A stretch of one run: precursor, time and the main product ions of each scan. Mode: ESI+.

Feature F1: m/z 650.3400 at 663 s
  m/z (Th)   Relative
=====================
   126.053        123
   138.053        158
   175.984         70
   186.078        379
   200.997         78
   204.083        293
   236.988        161
   264.268        290
   279.003         89
   280.996         72
   282.278        113
   297.020         77
   366.136        645
   367.138        123
   641.322         80
   647.400        168
   648.452         71
   650.340        999

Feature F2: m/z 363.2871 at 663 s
  m/z (Th)   Relative
=====================
    86.096        147
   116.039         96
   119.014        127
   127.058        107
   133.098        107
   153.013        115
   181.015         60
   184.891        100
   185.007         80
   299.145        175
   315.710        131
   339.149         64
   346.276         64
   355.140        171
   361.177         76
   361.230        123
   363.285        999

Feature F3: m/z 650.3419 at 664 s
  m/z (Th)   Relative
=====================
   126.056        164
   138.053         56
   144.065        124
   186.076        312
   202.987         59
   204.086        243
   236.989         81
   264.268        344
   265.271         62
   279.001        102
   280.996         57
   366.139        597
   367.144        184
   381.030         76
   647.431        102
   648.596         59
   648.835        133
   650.341        999

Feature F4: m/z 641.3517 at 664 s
  m/z (Th)   Relative
=====================
   186.077        196
   212.055        111
   223.173         91
   279.035        133
   284.075         61
   299.144         99
   337.171         77
   381.072         85
   400.075         67
   449.781         69
   458.785         79
   560.322         99
   560.831        105
   638.416         61
   639.438        119
   639.467        144
   639.530         77
   641.355        999

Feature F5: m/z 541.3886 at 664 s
  m/z (Th)   Relative
=====================
   219.099         28
   234.120         37
   236.877         30
   252.264         44
   290.181         44
   294.083         32
   406.754         31
   421.091         32
   523.369         95
   526.394         30
   532.838         32
   538.355         28
   538.412         53
   539.235         56
   539.294         40
   539.333         65
   539.380         80
   541.389        999

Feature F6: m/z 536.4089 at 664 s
  m/z (Th)   Relative
=====================
    85.028        124
   111.082        117
   121.098        121
   155.011        140
   223.067        132
   227.154        192
   263.229        143
   341.954        124
   361.308        192
   364.391        573
   365.396        117
   382.409        222
   423.127        117
   519.405        230
   533.371        249
   534.376        140
   534.424        136
   536.405        999

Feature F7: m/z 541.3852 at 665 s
  m/z (Th)   Relative
=====================
   134.094         41
   138.006         34
   191.108         79
   193.109         33
   230.143         36
   233.117         35
   290.184         52
   300.247         40
   319.131         40
   495.401         34
   504.417         38
   523.395         38
   538.354         40
   538.422         61
   539.341         80
   539.371         81
   539.423         64
   541.388        999

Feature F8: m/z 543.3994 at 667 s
  m/z (Th)   Relative
=====================
   104.104         56
   151.114         49
   184.070         58
   189.162         52
   204.080         75
   264.268         51
   289.178         86
   290.171         65
   322.803         54
   346.272         63
   505.061         63
   523.369         56
   540.356        107
   540.386         70
   540.526         58
   541.273         59
   541.384        999
   543.402        642

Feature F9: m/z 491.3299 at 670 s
  m/z (Th)   Relative
=====================
    90.979         83
   120.082        134
   127.054         72
   131.084         95
   167.068        102
   174.081         74
   240.266        122
   246.987         79
   282.230         88
   298.251        379
   357.852         76
   359.254         81
   367.317        238
   435.224         86
   489.289        119
   489.355        114
   489.391         86
   491.329        999

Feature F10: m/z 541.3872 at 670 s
  m/z (Th)   Relative
=====================
   168.068         37
   177.132         37
   184.070         43
   187.151         37
   211.168         33
   218.016         32
   235.122         41
   256.255         42
   290.182         73
   382.104         49
   473.282         44
   504.264         33
   538.383         49
   538.421         64
   539.205         56
   539.337         51
   539.402         85
   541.386        999

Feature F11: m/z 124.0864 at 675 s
  m/z (Th)   Relative
=====================
   115.963         21
   124.086        999

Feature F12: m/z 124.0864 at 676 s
  m/z (Th)   Relative
=====================
   123.053         61
   123.095         87
   124.038        437
   124.085        999

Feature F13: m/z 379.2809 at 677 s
  m/z (Th)   Relative
=====================
   123.118         20
   146.059         25
   170.993         23
   199.154         31
   289.991         20
   336.273         35
   337.309        650
   337.752         23
   338.310        192
   339.316         47
   353.233         21
   377.224         93
   377.266        538
   379.280        999

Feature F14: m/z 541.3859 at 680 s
  m/z (Th)   Relative
=====================
   111.118         49
   132.959         43
   151.074         43
   227.169         40
   248.137         42
   282.277         92
   283.272         50
   284.296         60
   300.290         74
   318.212         51
   327.950         40
   487.272         45
   526.396         48
   527.412         47
   538.409         61
   539.337         60
   539.413         48
   541.387        999

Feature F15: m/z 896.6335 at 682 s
  m/z (Th)   Relative
=====================
   252.270         35
   264.271        127
   265.253         67
   272.257         48
   282.280        421
   283.281         47
   300.288        143
   301.295         43
   314.264         33
   318.297         41
   536.502        115
   537.507         47
   554.514        651
   555.513        167
   572.528        999
   573.531        444
   574.522         62
   896.626        117

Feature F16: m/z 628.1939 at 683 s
  m/z (Th)   Relative
=====================
   149.043         97
   207.033        122
   223.062        421
   224.063        112
   225.041        352
   267.000        153
   281.050        207
   285.008        430
   286.007         97
   299.060        459
   355.067        773
   357.067        132
   359.026        145
   371.100        999
   372.096        160
   373.096        159
   429.087        112
   445.118        225

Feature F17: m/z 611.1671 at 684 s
  m/z (Th)   Relative
=====================
   184.072        163
   223.063        391
   225.045        265
   266.999         70
   285.008        355
   286.010        121
   299.062        336
   355.069        742
   356.071        150
   357.064         79
   359.009         76
   371.102        999
   372.098        138
   373.096        237
   445.121        159
   446.112         72
   608.469        108
   609.460         88

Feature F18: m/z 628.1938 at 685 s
  m/z (Th)   Relative
=====================
   167.054        121
   208.034        112
   223.063        419
   225.042        315
   267.000        108
   281.050        135
   285.007        452
   297.081        190
   299.056        324
   303.016        110
   355.070        642
   356.061        181
   371.102        999
   372.101        465
   373.097        148
   445.124        368
   448.118        132
   625.476        150

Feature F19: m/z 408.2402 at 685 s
  m/z (Th)   Relative
=====================
   140.982         91
   167.998         94
   169.031        154
   182.052         97
   185.016         97
   189.003        160
   200.990        118
   203.018        139
   217.031        124
   227.052         94
   284.128         94
   365.191        133
   367.211        999
   368.221        139
   369.209        118
   385.226        175
   387.220        112
   387.242        118

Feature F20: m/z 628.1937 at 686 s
  m/z (Th)   Relative
=====================
   223.062        365
   225.051        273
   281.054        273
   285.001        356
   300.065        291
   355.067        347
   357.069        347
   371.101        999
   372.090        250
   373.085        421
   429.082        240
   445.113        333
   448.165        176
   591.465        213
   625.424        236
   625.463        190
   625.519        180
   626.443        472

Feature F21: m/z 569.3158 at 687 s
  m/z (Th)   Relative
=====================
   126.055        154
   138.054        581
   144.065        344
   168.064        317
   176.971        224
   186.076        258
   204.086        999
   255.000        135
   264.269        753
   278.998        264
   282.273        163
   381.032        329
   434.039        141
   469.775        126
   560.323        154
   566.557        132
   567.407        301
   569.316        710

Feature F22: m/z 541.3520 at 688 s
  m/z (Th)   Relative
=====================
   144.064         60
   186.075        117
   204.082         65
   234.085        420
   235.093         87
   236.942         60
   264.266        121
   282.284         98
   283.282         53
   300.286        121
   363.005         52
   520.507         64
   538.300         92
   539.287         66
   539.321         88
   539.373        168
   539.452         53
   541.351        999

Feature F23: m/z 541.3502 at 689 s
  m/z (Th)   Relative
=====================
   126.053         66
   175.074         44
   233.077         42
   234.084        206
   235.087        134
   261.143         35
   263.152         38
   264.271         39
   279.229         50
   286.261         36
   287.162         39
   300.290        118
   439.266         38
   508.210         43
   515.538         48
   523.447         35
   539.367        168
   541.351        999

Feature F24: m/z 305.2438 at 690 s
  m/z (Th)   Relative
=====================
    91.052         96
   121.104         78
   123.115         99
   177.009         48
   184.077         90
   212.238         48
   213.024         78
   233.031         48
   237.179         66
   239.023         78
   240.916         48
   298.921         57
   299.150         87
   305.244        999

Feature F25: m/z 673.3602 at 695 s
  m/z (Th)   Relative
=====================
   126.054        102
   138.053         62
   184.073        999
   186.076        211
   205.088         65
   236.988         87
   270.281         84
   280.004         66
   291.218         62
   297.016         84
   366.150        169
   505.303         68
   538.514        100
   639.462         59
   652.618         75
   654.320         82
   670.446         69
   673.366        153

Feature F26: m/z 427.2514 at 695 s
  m/z (Th)   Relative
=====================
   173.135         54
   178.998        131
   180.985         99
   194.995         88
   196.979         53
   197.011        257
   198.988        152
   213.010         91
   213.999         60
   214.976         63
   229.002         87
   247.067         77
   265.075        159
   279.093         74
   297.068         59
   337.200         63
   343.328         71
   427.252        999

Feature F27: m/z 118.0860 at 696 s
  m/z (Th)   Relative
=====================
   117.960        205
   118.061        107
   118.086        999
   118.124         49

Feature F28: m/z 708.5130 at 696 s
  m/z (Th)   Relative
=====================
   184.073        972
   193.790        127
   383.146        385
   439.200        519
   495.266        821
   496.272        119
   551.332        582
   552.329        328
   607.391        707
   608.394        320
   609.396        110
   663.457        938
   664.463        438
   665.454        237
   705.478        114
   705.562        279
   706.555        233
   708.514        999

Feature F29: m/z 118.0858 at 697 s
  m/z (Th)   Relative
=====================
    76.932         73
   104.940         73
   118.088        999

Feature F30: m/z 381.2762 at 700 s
  m/z (Th)   Relative
=====================
   136.054         71
   151.052         56
   173.097         84
   173.117         39
   184.074         97
   199.045         43
   257.138         58
   264.817         52
   271.093         54
   281.279         50
   297.148         52
   338.335         41
   369.299         63
   371.729         76
   379.133         41
   379.225        112
   379.260         89
   381.277        999

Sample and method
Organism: Mus musculus
MS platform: maXis
Preparation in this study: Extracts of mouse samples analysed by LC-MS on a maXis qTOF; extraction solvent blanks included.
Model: MUP-uPA
Genotype: wild type
Title: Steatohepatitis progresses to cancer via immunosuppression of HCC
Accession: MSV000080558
